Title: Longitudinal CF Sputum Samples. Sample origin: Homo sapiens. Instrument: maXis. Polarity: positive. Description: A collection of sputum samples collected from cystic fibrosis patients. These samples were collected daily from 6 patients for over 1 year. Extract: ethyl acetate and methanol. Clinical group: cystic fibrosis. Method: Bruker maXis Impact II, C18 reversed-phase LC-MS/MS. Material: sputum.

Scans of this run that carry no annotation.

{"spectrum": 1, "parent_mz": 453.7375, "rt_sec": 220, "peaks": [[120.079, 45], [173.128, 100], [184.072, 21], [185.055, 32], [201.124, 24], [202.081, 25], [230.076, 39], [249.120, 17], [254.159, 29], [263.102, 16], [281.117, 20], [288.203, 23], [304.160, 24], [343.161, 17], [351.697, 24], [416.192, 19], [417.247, 33], [451.229, 38]]}

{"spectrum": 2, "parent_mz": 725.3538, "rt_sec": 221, "peaks": [[86.101, 40], [136.075, 44], [157.114, 40], [185.164, 88], [187.108, 63], [217.118, 41], [247.134, 42], [294.180, 39], [476.221, 47], [481.297, 40], [493.071, 43], [518.258, 41], [579.828, 43], [586.686, 42], [713.851, 60], [721.360, 54], [723.311, 43], [723.362, 100]]}

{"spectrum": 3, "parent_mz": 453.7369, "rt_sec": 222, "peaks": [[86.098, 13], [173.128, 100], [174.132, 12], [184.070, 26], [201.124, 35], [202.083, 26], [229.154, 10], [230.077, 42], [237.131, 10], [254.160, 29], [271.176, 13], [281.116, 21], [288.202, 16], [298.140, 12], [401.228, 17], [417.243, 36], [451.226, 36], [452.234, 17]]}

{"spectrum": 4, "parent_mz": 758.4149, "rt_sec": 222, "peaks": [[185.163, 8], [187.107, 100], [188.108, 5], [254.059, 4], [288.157, 15], [289.161, 6], [558.299, 4], [558.804, 5], [609.329, 4], [615.343, 7], [615.852, 4], [665.363, 17], [665.863, 10], [666.373, 7], [749.904, 4], [756.363, 4], [756.713, 3], [758.413, 17]]}

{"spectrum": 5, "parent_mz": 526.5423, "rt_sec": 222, "peaks": [[101.074, 11], [120.081, 22], [143.118, 9], [166.088, 9], [172.069, 18], [173.130, 8], [185.128, 8], [199.109, 11], [201.121, 18], [217.100, 8], [226.117, 11], [229.120, 8], [235.106, 9], [240.127, 9], [273.116, 8], [276.041, 100], [277.038, 10], [524.241, 8]]}

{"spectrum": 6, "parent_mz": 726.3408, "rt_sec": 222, "peaks": [[118.083, 4], [129.103, 19], [213.158, 5], [226.120, 4], [229.156, 8], [240.133, 8], [243.134, 6], [244.133, 5], [294.183, 7], [440.244, 4], [613.355, 5], [637.883, 4], [678.322, 4], [696.293, 5], [717.339, 4], [717.822, 4], [724.329, 6], [726.337, 100]]}

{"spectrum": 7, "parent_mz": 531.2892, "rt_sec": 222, "peaks": [[86.098, 6], [120.082, 24], [169.130, 5], [171.075, 5], [171.111, 8], [173.129, 6], [215.139, 100], [216.146, 11], [244.166, 5], [276.041, 63], [277.047, 9], [278.041, 10], [279.121, 7], [300.155, 12], [318.180, 5], [362.208, 16], [368.706, 5], [410.226, 6]]}

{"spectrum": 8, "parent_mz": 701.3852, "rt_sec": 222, "peaks": [[156.074, 13], [187.145, 18], [215.135, 20], [217.118, 17], [229.118, 11], [318.186, 15], [384.228, 18], [443.273, 12], [470.253, 17], [513.258, 16], [570.330, 11], [607.316, 13], [675.879, 16], [698.292, 12], [698.361, 11], [698.516, 11], [699.402, 15], [701.384, 100]]}

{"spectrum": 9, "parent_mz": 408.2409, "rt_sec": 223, "peaks": [[86.096, 40], [118.089, 38], [120.078, 27], [129.102, 24], [185.102, 30], [237.135, 36], [254.163, 100], [259.156, 33], [263.141, 29], [293.159, 47], [302.167, 21], [326.172, 67], [351.700, 37], [367.246, 76], [373.234, 23], [384.199, 29], [401.233, 81], [408.239, 22]]}

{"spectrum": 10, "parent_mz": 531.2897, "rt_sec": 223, "peaks": [[120.080, 12], [173.131, 4], [187.144, 6], [213.157, 4], [215.139, 70], [216.142, 4], [217.141, 6], [276.041, 100], [277.046, 20], [278.038, 4], [300.158, 6], [362.205, 6], [363.207, 5], [399.223, 7], [459.233, 4], [472.706, 4], [528.710, 4], [531.288, 10]]}

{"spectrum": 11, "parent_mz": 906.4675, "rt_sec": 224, "peaks": [[204.089, 4], [215.138, 3], [254.054, 3], [418.233, 5], [471.254, 14], [482.207, 3], [492.235, 4], [677.381, 4], [747.388, 4], [748.226, 3], [793.402, 5], [843.386, 4], [902.491, 20], [902.565, 4], [903.508, 17], [903.713, 3], [904.510, 5], [906.467, 100]]}

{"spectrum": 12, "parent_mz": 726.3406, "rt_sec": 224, "peaks": [[129.101, 12], [136.075, 13], [159.093, 15], [185.162, 10], [187.104, 16], [197.128, 13], [213.161, 23], [214.158, 11], [221.132, 13], [263.149, 12], [357.158, 18], [382.196, 10], [537.234, 12], [559.237, 11], [597.340, 10], [638.364, 11], [723.370, 28], [726.346, 100]]}

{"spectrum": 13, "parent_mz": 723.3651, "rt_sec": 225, "peaks": [[185.164, 100], [201.122, 18], [213.160, 56], [243.132, 21], [247.135, 17], [300.190, 15], [429.198, 17], [474.260, 18], [558.245, 20], [583.308, 15], [607.804, 18], [608.828, 24], [629.823, 19], [705.372, 24], [719.388, 15], [720.380, 29], [721.400, 23], [723.359, 57]]}

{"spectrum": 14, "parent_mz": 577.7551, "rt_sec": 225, "peaks": [[120.085, 12], [159.093, 14], [173.128, 100], [201.121, 30], [215.143, 13], [217.136, 13], [229.158, 14], [240.097, 16], [254.058, 70], [261.153, 14], [276.050, 14], [302.162, 15], [326.153, 12], [336.135, 16], [351.698, 49], [352.204, 30], [352.703, 14], [366.128, 11]]}

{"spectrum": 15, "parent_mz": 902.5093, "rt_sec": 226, "peaks": [[120.081, 3], [274.094, 3], [359.212, 3], [454.271, 3], [654.307, 3], [699.297, 3], [723.841, 3], [775.850, 3], [861.419, 3], [861.633, 5], [874.369, 3], [882.898, 3], [898.127, 3], [898.406, 3], [899.412, 3], [900.815, 3], [900.917, 4], [902.508, 100]]}

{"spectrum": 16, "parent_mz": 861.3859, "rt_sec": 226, "peaks": [[254.155, 1], [457.257, 1], [501.269, 1], [580.534, 1], [617.721, 1], [630.720, 1], [631.298, 1], [713.321, 1], [837.342, 1], [843.382, 1], [843.673, 1], [851.156, 1], [851.610, 1], [857.169, 1], [857.380, 1], [858.134, 1], [859.467, 1], [861.386, 100]]}

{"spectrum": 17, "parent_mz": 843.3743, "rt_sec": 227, "peaks": [[229.154, 3], [386.177, 2], [415.238, 3], [430.152, 3], [501.175, 2], [597.325, 2], [612.297, 2], [709.919, 2], [786.465, 2], [800.388, 2], [808.360, 3], [827.126, 2], [840.383, 3], [840.490, 3], [840.925, 2], [841.407, 3], [841.467, 3], [843.379, 100]]}

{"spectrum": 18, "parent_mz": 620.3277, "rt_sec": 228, "peaks": [[84.082, 24], [120.079, 29], [129.103, 19], [136.074, 47], [159.092, 19], [201.124, 53], [215.135, 26], [229.116, 67], [230.079, 20], [230.121, 18], [245.075, 21], [342.204, 34], [393.966, 19], [413.973, 18], [415.971, 20], [455.981, 19], [477.985, 20], [540.003, 100]]}

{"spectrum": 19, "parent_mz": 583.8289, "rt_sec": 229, "peaks": [[118.089, 32], [155.081, 35], [183.077, 47], [189.124, 88], [200.102, 100], [214.115, 33], [229.155, 99], [263.140, 48], [299.171, 33], [314.145, 32], [325.184, 36], [398.239, 40], [413.221, 47], [453.254, 38], [481.277, 34], [509.263, 35], [525.284, 31], [526.296, 75]]}

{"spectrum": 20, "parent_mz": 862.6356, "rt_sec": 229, "peaks": [[116.068, 3], [675.268, 2], [740.872, 3], [843.138, 4], [848.885, 3], [851.290, 2], [852.860, 4], [853.364, 4], [854.105, 4], [856.621, 5], [858.639, 3], [859.350, 4], [860.113, 2], [860.353, 2], [860.428, 4], [860.519, 2], [860.596, 3], [860.883, 100]]}

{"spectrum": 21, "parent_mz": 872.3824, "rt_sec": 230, "peaks": [[487.235, 5], [488.246, 3], [501.194, 6], [613.133, 3], [843.647, 6], [860.890, 4], [861.358, 3], [863.874, 4], [869.383, 7], [869.626, 12], [869.745, 4], [869.876, 12], [870.141, 7], [870.365, 7], [870.409, 6], [870.531, 3], [870.609, 6], [872.387, 100]]}

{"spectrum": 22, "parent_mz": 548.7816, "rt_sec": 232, "peaks": [[110.069, 13], [136.077, 31], [166.092, 15], [211.143, 12], [219.112, 28], [229.150, 17], [235.147, 39], [244.089, 13], [256.145, 16], [263.141, 25], [284.147, 13], [320.120, 12], [326.206, 14], [344.176, 15], [369.188, 13], [417.712, 100], [418.220, 33], [494.253, 13]]}

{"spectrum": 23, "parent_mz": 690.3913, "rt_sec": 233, "peaks": [[120.082, 27], [130.065, 31], [136.076, 40], [159.092, 27], [201.123, 37], [229.118, 31], [231.166, 34], [357.176, 100], [456.252, 57], [457.264, 61], [461.761, 24], [575.308, 45], [631.852, 31], [680.325, 29], [683.516, 31], [687.369, 87], [688.381, 33], [690.399, 28]]}

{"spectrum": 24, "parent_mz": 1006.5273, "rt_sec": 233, "peaks": [[244.132, 7], [339.210, 8], [427.243, 8], [624.723, 7], [678.291, 6], [768.634, 8], [768.728, 7], [834.834, 7], [843.161, 7], [843.352, 8], [844.133, 7], [885.861, 7], [908.491, 7], [943.973, 7], [999.362, 6], [1000.946, 7], [1004.510, 8], [1006.522, 100]]}

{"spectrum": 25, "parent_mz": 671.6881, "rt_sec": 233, "peaks": [[120.081, 26], [130.067, 11], [136.076, 8], [159.092, 19], [227.101, 8], [263.138, 100], [264.143, 9], [298.672, 8], [340.186, 10], [431.213, 11], [457.269, 15], [485.305, 7], [513.293, 9], [585.312, 8], [665.914, 11], [666.099, 9], [669.308, 22], [669.708, 14]]}

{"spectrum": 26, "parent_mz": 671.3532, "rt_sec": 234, "peaks": [[120.079, 18], [130.063, 12], [136.076, 7], [212.138, 12], [263.138, 100], [264.136, 7], [265.156, 7], [318.127, 6], [323.170, 9], [431.211, 16], [457.261, 16], [507.212, 6], [544.301, 7], [585.302, 10], [652.301, 8], [669.402, 8], [669.574, 8], [669.845, 6]]}

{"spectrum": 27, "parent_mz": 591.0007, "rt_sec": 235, "peaks": [[86.095, 24], [120.080, 86], [227.175, 34], [231.095, 42], [233.165, 100], [234.164, 29], [243.135, 22], [261.160, 71], [344.144, 27], [344.183, 57], [345.192, 20], [390.204, 34], [458.751, 20], [515.791, 25], [538.709, 22], [573.336, 51], [588.320, 22], [590.997, 63]]}

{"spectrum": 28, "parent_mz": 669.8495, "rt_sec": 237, "peaks": [[120.081, 44], [129.104, 11], [187.102, 11], [212.139, 16], [227.103, 24], [263.139, 100], [264.143, 26], [313.153, 57], [323.177, 13], [457.263, 10], [513.776, 21], [539.254, 30], [540.251, 13], [550.778, 10], [578.809, 11], [587.312, 39], [667.393, 9], [669.851, 32]]}

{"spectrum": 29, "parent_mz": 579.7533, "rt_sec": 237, "peaks": [[110.071, 14], [129.104, 25], [187.112, 13], [203.066, 13], [219.147, 20], [302.158, 17], [390.683, 15], [434.489, 12], [445.168, 15], [450.676, 15], [491.695, 14], [500.203, 13], [519.181, 13], [523.209, 37], [523.715, 26], [576.301, 14], [578.252, 30], [579.750, 100]]}

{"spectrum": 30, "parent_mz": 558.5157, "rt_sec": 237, "peaks": [[86.096, 30], [130.064, 25], [132.102, 34], [187.084, 16], [213.084, 22], [223.106, 100], [231.168, 30], [251.102, 50], [269.127, 17], [287.139, 19], [316.146, 17], [370.178, 16], [380.145, 80], [381.153, 24], [398.163, 51], [399.172, 17], [493.227, 30], [497.234, 30]]}

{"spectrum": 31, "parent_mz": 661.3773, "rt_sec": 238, "peaks": [[132.100, 9], [136.075, 24], [143.118, 14], [171.114, 31], [185.089, 14], [215.141, 89], [216.143, 17], [231.112, 11], [248.141, 11], [280.165, 9], [299.172, 100], [300.173, 28], [362.209, 16], [376.218, 9], [397.235, 11], [415.254, 23], [446.241, 20], [447.236, 15]]}

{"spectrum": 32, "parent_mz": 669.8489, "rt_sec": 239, "peaks": [[98.028, 11], [120.081, 18], [166.086, 18], [227.110, 17], [244.128, 12], [263.139, 100], [300.168, 15], [314.155, 13], [338.101, 11], [343.164, 15], [358.086, 13], [477.256, 16], [516.017, 13], [539.246, 12], [560.291, 11], [574.293, 13], [587.303, 16], [667.390, 22]]}

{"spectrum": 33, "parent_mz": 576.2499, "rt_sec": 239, "peaks": [[110.071, 20], [129.101, 22], [136.073, 17], [159.092, 82], [167.085, 31], [169.098, 17], [173.130, 31], [195.074, 30], [197.126, 17], [201.122, 100], [202.127, 20], [229.157, 25], [263.135, 19], [294.186, 17], [301.154, 36], [330.169, 30], [408.720, 20], [497.597, 21]]}

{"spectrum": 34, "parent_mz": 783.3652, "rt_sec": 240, "peaks": [[120.085, 6], [159.091, 7], [183.148, 28], [211.144, 32], [212.154, 8], [241.079, 9], [318.184, 12], [369.141, 100], [370.143, 11], [415.232, 73], [416.243, 18], [421.172, 10], [466.194, 48], [467.200, 8], [551.283, 30], [552.285, 6], [579.278, 18], [580.280, 7]]}

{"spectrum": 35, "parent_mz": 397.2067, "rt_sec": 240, "peaks": [[120.082, 27], [132.101, 6], [136.075, 9], [156.104, 21], [156.158, 6], [183.109, 17], [186.089, 12], [201.122, 100], [226.155, 9], [229.122, 35], [233.160, 6], [249.127, 24], [272.159, 12], [277.116, 30], [278.116, 7], [289.035, 7], [345.163, 10], [376.190, 8]]}

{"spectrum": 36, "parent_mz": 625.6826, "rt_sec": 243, "peaks": [[127.050, 9], [229.148, 13], [230.157, 8], [245.188, 7], [263.108, 7], [277.133, 8], [447.741, 7], [512.906, 8], [563.289, 7], [569.959, 7], [579.475, 7], [594.937, 7], [614.342, 13], [619.658, 7], [622.025, 100], [622.784, 7], [623.034, 78], [624.022, 12]]}

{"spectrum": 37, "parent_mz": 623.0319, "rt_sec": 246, "peaks": [[86.097, 12], [120.080, 23], [125.993, 11], [129.101, 15], [136.077, 9], [169.006, 9], [199.185, 9], [229.116, 8], [236.111, 9], [353.961, 8], [393.978, 8], [415.970, 11], [455.985, 9], [458.996, 8], [475.991, 11], [477.992, 21], [540.009, 88], [623.034, 100]]}

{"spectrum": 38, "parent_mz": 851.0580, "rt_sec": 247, "peaks": [[132.103, 35], [216.094, 17], [227.099, 14], [245.184, 32], [340.191, 25], [372.188, 13], [471.275, 100], [472.283, 41], [487.206, 12], [634.247, 10], [639.368, 14], [763.673, 19], [764.331, 17], [769.320, 10], [800.470, 10], [807.348, 12], [807.996, 29], [851.057, 51]]}

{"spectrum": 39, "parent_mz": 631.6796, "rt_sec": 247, "peaks": [[86.096, 9], [120.082, 7], [182.079, 6], [186.094, 6], [187.102, 11], [203.150, 8], [223.107, 7], [229.157, 10], [253.166, 7], [260.154, 8], [263.145, 9], [285.105, 6], [328.180, 8], [341.216, 10], [457.282, 7], [626.344, 12], [628.341, 6], [631.679, 100]]}

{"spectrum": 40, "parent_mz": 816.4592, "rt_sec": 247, "peaks": [[159.091, 21], [228.131, 20], [272.175, 60], [297.159, 32], [300.170, 24], [315.166, 41], [410.243, 38], [414.215, 18], [428.254, 33], [438.206, 18], [483.243, 18], [501.248, 54], [586.343, 18], [596.327, 35], [614.323, 81], [699.413, 27], [727.402, 20], [816.462, 100]]}

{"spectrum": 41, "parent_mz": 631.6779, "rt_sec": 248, "peaks": [[84.082, 15], [118.086, 14], [120.081, 25], [130.087, 23], [147.115, 13], [155.087, 12], [187.183, 13], [217.139, 12], [229.154, 20], [259.089, 18], [263.104, 16], [278.151, 23], [362.214, 12], [365.885, 12], [570.185, 13], [601.166, 14], [619.987, 20], [631.674, 100]]}

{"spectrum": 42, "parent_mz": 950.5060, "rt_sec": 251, "peaks": [[116.069, 26], [240.169, 15], [318.146, 22], [415.232, 26], [420.234, 10], [458.233, 20], [459.242, 14], [512.258, 10], [572.825, 13], [614.332, 21], [729.394, 100], [730.394, 33], [731.424, 11], [731.871, 12], [732.381, 25], [876.460, 45], [877.460, 13], [937.151, 10]]}

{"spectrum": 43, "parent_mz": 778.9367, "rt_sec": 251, "peaks": [[229.154, 47], [342.211, 39], [439.306, 28], [441.266, 37], [442.263, 24], [485.276, 39], [496.316, 27], [535.302, 32], [536.277, 29], [553.301, 100], [554.310, 22], [560.326, 22], [588.335, 60], [672.136, 19], [689.504, 19], [700.005, 19], [729.409, 18], [778.929, 39]]}

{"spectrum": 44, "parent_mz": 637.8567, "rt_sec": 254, "peaks": [[86.097, 16], [120.084, 16], [132.101, 20], [215.144, 20], [219.148, 77], [233.165, 16], [247.143, 100], [304.145, 16], [360.222, 18], [456.256, 18], [460.249, 26], [543.793, 31], [544.305, 16], [579.321, 26], [579.809, 18], [586.285, 20], [591.976, 15], [637.852, 39]]}

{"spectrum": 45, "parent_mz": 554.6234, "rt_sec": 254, "peaks": [[87.102, 25], [120.081, 49], [143.058, 23], [173.131, 22], [185.057, 40], [229.154, 100], [230.075, 84], [276.133, 70], [277.135, 24], [343.161, 39], [389.216, 28], [402.069, 25], [446.276, 39], [467.876, 24], [517.305, 42], [522.307, 25], [522.805, 35], [552.300, 24]]}

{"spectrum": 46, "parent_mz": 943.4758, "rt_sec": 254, "peaks": [[274.086, 64], [481.233, 70], [531.320, 72], [641.379, 71], [665.487, 60], [825.109, 65], [844.688, 68], [853.503, 71], [864.782, 100], [865.714, 84], [902.269, 61], [911.015, 71], [932.730, 71], [936.073, 62], [939.484, 78], [939.742, 69], [941.514, 85], [943.482, 64]]}

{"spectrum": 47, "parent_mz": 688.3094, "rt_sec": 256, "peaks": [[159.091, 56], [166.086, 22], [276.143, 12], [279.175, 9], [290.129, 13], [301.150, 26], [318.124, 28], [318.180, 55], [319.137, 9], [319.177, 10], [320.185, 9], [371.135, 67], [449.219, 15], [529.219, 55], [557.218, 100], [558.220, 33], [591.484, 10], [609.328, 9]]}

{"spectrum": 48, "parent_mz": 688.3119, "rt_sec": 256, "peaks": [[104.052, 17], [130.064, 7], [159.092, 100], [160.094, 9], [195.079, 9], [240.099, 28], [290.133, 31], [295.143, 6], [301.154, 30], [302.156, 9], [318.127, 19], [318.177, 22], [343.144, 12], [371.134, 23], [372.136, 9], [529.229, 12], [557.214, 30], [558.214, 10]]}

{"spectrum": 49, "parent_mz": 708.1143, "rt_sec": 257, "peaks": [[129.106, 19], [159.093, 30], [187.147, 36], [191.127, 24], [215.138, 100], [229.148, 18], [302.167, 27], [337.121, 21], [511.933, 17], [529.209, 19], [591.047, 18], [600.302, 18], [607.752, 19], [608.055, 22], [636.733, 20], [697.062, 19], [702.097, 17], [706.283, 32]]}

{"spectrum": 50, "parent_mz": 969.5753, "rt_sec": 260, "peaks": [[262.152, 9], [263.104, 8], [484.299, 9], [512.322, 10], [547.287, 60], [548.291, 14], [615.006, 9], [738.463, 15], [739.451, 13], [743.414, 36], [744.405, 22], [756.357, 10], [781.292, 8], [786.500, 9], [856.492, 9], [966.497, 11], [968.059, 10], [969.573, 100]]}

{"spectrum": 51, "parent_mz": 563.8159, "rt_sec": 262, "peaks": [[110.077, 58], [133.088, 34], [155.120, 35], [159.088, 37], [186.139, 42], [225.023, 34], [285.147, 38], [312.159, 100], [351.701, 88], [379.238, 37], [384.204, 34], [407.227, 41], [433.188, 60], [437.227, 41], [449.286, 37], [470.293, 37], [540.399, 40], [554.798, 47]]}

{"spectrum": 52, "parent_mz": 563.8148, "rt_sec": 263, "peaks": [[86.098, 70], [118.085, 41], [155.117, 53], [173.127, 43], [185.091, 37], [197.129, 40], [201.126, 33], [205.113, 34], [254.160, 100], [294.153, 43], [302.170, 94], [312.154, 85], [351.703, 78], [373.239, 35], [379.232, 87], [397.241, 80], [407.229, 50], [425.246, 58]]}

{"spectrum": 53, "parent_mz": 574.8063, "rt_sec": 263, "peaks": [[86.097, 9], [102.048, 6], [129.101, 16], [215.136, 7], [227.175, 8], [303.187, 6], [312.163, 6], [354.175, 6], [379.237, 7], [407.240, 8], [437.799, 6], [494.590, 5], [521.745, 6], [522.606, 6], [525.768, 6], [526.279, 5], [551.351, 6], [574.807, 100]]}

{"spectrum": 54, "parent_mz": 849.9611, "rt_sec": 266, "peaks": [[220.084, 9], [249.127, 12], [326.186, 10], [375.171, 10], [558.223, 12], [559.216, 9], [574.285, 47], [575.302, 12], [615.300, 10], [671.342, 8], [700.826, 9], [724.153, 9], [734.365, 10], [807.992, 51], [809.001, 8], [815.477, 20], [816.470, 9], [849.959, 100]]}

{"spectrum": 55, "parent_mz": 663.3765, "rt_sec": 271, "peaks": [[136.075, 15], [147.113, 9], [173.127, 100], [201.123, 54], [288.153, 8], [376.174, 7], [428.286, 27], [429.284, 8], [442.263, 14], [445.245, 6], [587.316, 8], [589.297, 12], [591.354, 24], [606.337, 7], [631.328, 7], [645.336, 9], [659.026, 8], [659.068, 9]]}

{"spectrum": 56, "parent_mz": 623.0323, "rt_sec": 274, "peaks": [[102.060, 9], [110.077, 9], [187.143, 31], [215.144, 14], [258.120, 11], [291.934, 10], [331.944, 17], [354.930, 13], [393.969, 22], [402.173, 9], [448.063, 11], [455.985, 18], [477.993, 20], [540.005, 78], [547.750, 11], [558.007, 32], [559.021, 16], [623.036, 100]]}

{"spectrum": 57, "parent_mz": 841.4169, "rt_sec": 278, "peaks": [[120.063, 13], [181.091, 12], [215.136, 10], [263.145, 17], [383.865, 10], [442.273, 11], [516.797, 9], [534.611, 10], [554.497, 12], [607.807, 9], [743.775, 10], [758.157, 11], [774.926, 11], [796.885, 10], [835.389, 11], [839.160, 15], [839.211, 10], [841.416, 100]]}

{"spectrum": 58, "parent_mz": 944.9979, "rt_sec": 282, "peaks": [[245.113, 70], [266.148, 34], [327.170, 54], [363.131, 39], [400.226, 39], [411.095, 34], [509.813, 37], [571.279, 36], [724.629, 45], [743.396, 40], [751.372, 41], [765.211, 40], [808.346, 46], [830.682, 36], [862.394, 36], [875.884, 44], [941.395, 43], [945.001, 100]]}

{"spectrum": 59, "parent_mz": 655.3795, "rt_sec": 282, "peaks": [[177.110, 21], [212.102, 34], [231.169, 22], [246.091, 56], [325.186, 52], [341.220, 23], [359.177, 100], [360.180, 28], [440.289, 19], [442.265, 94], [443.272, 44], [458.238, 33], [472.259, 76], [509.267, 20], [554.296, 20], [571.326, 67], [572.328, 29], [594.358, 25]]}

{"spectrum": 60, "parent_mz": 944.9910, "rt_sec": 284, "peaks": [[137.085, 63], [215.131, 62], [217.053, 65], [347.090, 61], [453.936, 75], [504.919, 84], [543.319, 65], [605.540, 66], [639.586, 100], [759.084, 76], [785.428, 89], [785.651, 71], [792.647, 63], [811.784, 66], [851.030, 76], [925.810, 71], [942.172, 92], [943.258, 66]]}

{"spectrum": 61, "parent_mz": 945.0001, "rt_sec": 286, "peaks": [[133.084, 41], [188.112, 58], [313.158, 53], [423.021, 47], [456.175, 53], [471.262, 59], [689.234, 49], [735.913, 51], [751.116, 41], [752.283, 39], [778.620, 40], [805.050, 44], [843.932, 58], [854.990, 43], [886.448, 40], [909.901, 43], [931.765, 47], [944.993, 100]]}

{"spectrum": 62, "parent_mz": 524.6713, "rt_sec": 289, "peaks": [[106.065, 20], [114.038, 14], [160.043, 100], [161.047, 7], [208.110, 10], [223.095, 7], [251.120, 9], [259.069, 8], [281.141, 7], [297.118, 7], [324.134, 7], [333.091, 39], [334.090, 18], [336.129, 7], [350.113, 17], [381.162, 15], [448.862, 9], [515.898, 7]]}

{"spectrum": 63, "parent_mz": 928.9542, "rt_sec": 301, "peaks": [[373.188, 8], [374.202, 5], [384.209, 5], [398.444, 7], [417.243, 5], [564.316, 8], [565.322, 8], [772.414, 6], [778.707, 6], [792.403, 6], [836.757, 6], [856.407, 5], [857.467, 5], [863.888, 12], [864.421, 5], [920.427, 9], [926.018, 7], [928.950, 100]]}

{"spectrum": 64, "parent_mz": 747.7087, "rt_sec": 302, "peaks": [[104.055, 17], [120.081, 12], [229.064, 16], [246.091, 68], [315.114, 13], [333.123, 15], [334.182, 11], [435.167, 11], [462.180, 11], [660.361, 14], [703.377, 17], [704.375, 11], [741.366, 18], [741.709, 11], [742.039, 10], [742.364, 15], [742.686, 11], [747.707, 100]]}

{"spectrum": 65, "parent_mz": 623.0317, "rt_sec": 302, "peaks": [[86.098, 9], [202.083, 8], [226.156, 8], [353.955, 8], [393.971, 19], [413.661, 9], [413.981, 14], [415.984, 11], [455.980, 11], [463.176, 9], [475.996, 9], [477.986, 10], [478.065, 9], [479.009, 10], [540.008, 73], [558.010, 13], [558.943, 8], [623.030, 100]]}

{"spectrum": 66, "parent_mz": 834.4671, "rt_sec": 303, "peaks": [[129.063, 25], [200.099, 29], [234.125, 46], [286.181, 43], [322.144, 40], [440.753, 26], [450.238, 96], [519.227, 37], [563.316, 66], [564.348, 49], [645.340, 30], [662.395, 54], [727.022, 31], [775.482, 57], [778.411, 29], [809.131, 25], [825.034, 31], [834.473, 100]]}

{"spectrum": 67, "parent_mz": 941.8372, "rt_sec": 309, "peaks": [[187.107, 80], [337.107, 58], [440.919, 100], [450.254, 84], [490.742, 60], [552.966, 58], [563.335, 83], [640.896, 66], [659.794, 67], [662.390, 60], [740.175, 57], [745.084, 81], [820.729, 65], [822.783, 57], [832.403, 59], [852.318, 78], [926.166, 59], [939.214, 56]]}

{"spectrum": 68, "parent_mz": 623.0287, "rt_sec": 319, "peaks": [[136.077, 13], [187.156, 10], [201.122, 9], [226.972, 12], [227.933, 14], [331.956, 12], [337.109, 9], [393.972, 26], [405.170, 10], [408.259, 9], [413.999, 10], [455.989, 11], [475.985, 13], [477.990, 26], [540.005, 66], [541.011, 11], [558.033, 12], [623.034, 100]]}

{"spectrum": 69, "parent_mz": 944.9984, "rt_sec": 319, "peaks": [[86.101, 79], [161.094, 75], [166.087, 81], [251.123, 72], [352.144, 67], [379.161, 70], [553.283, 64], [590.288, 100], [605.829, 92], [607.307, 84], [650.938, 77], [762.798, 82], [798.855, 90], [822.749, 66], [851.713, 69], [907.234, 66], [918.994, 81], [925.982, 92]]}

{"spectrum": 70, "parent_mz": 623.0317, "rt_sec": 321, "peaks": [[120.088, 12], [143.078, 10], [159.091, 11], [223.068, 13], [243.133, 10], [291.940, 16], [337.104, 11], [393.968, 15], [415.197, 12], [455.974, 13], [457.985, 13], [475.989, 18], [477.979, 17], [478.011, 11], [540.005, 100], [558.018, 26], [605.356, 11], [623.030, 90]]}

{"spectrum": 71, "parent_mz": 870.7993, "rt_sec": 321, "peaks": [[170.097, 30], [203.089, 32], [260.114, 37], [286.176, 42], [341.227, 31], [345.200, 48], [362.105, 34], [374.190, 30], [433.217, 31], [623.010, 36], [703.363, 42], [715.289, 32], [739.169, 53], [775.411, 49], [806.793, 29], [831.898, 35], [860.767, 30], [870.793, 100]]}

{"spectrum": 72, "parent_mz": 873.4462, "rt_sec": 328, "peaks": [[143.114, 5], [175.090, 10], [203.084, 10], [260.106, 18], [262.118, 5], [345.194, 13], [373.193, 24], [374.194, 8], [504.222, 7], [703.367, 4], [731.026, 5], [785.070, 5], [804.094, 8], [831.933, 6], [870.474, 6], [871.443, 62], [871.769, 100], [873.439, 6]]}

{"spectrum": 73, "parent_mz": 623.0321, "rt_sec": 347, "peaks": [[125.995, 8], [253.103, 8], [271.932, 9], [334.945, 8], [384.179, 9], [414.909, 8], [455.999, 8], [477.985, 25], [521.239, 9], [540.007, 49], [540.051, 9], [558.011, 16], [558.376, 8], [559.026, 13], [564.353, 10], [602.028, 8], [621.391, 9], [623.030, 100]]}

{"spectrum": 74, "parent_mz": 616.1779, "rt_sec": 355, "peaks": [[132.080, 3], [196.128, 4], [217.116, 4], [241.083, 3], [249.866, 3], [282.195, 3], [338.012, 4], [349.679, 3], [355.209, 4], [385.025, 5], [412.298, 3], [427.313, 3], [555.178, 5], [557.159, 22], [558.168, 12], [559.160, 5], [614.193, 7], [616.174, 100]]}
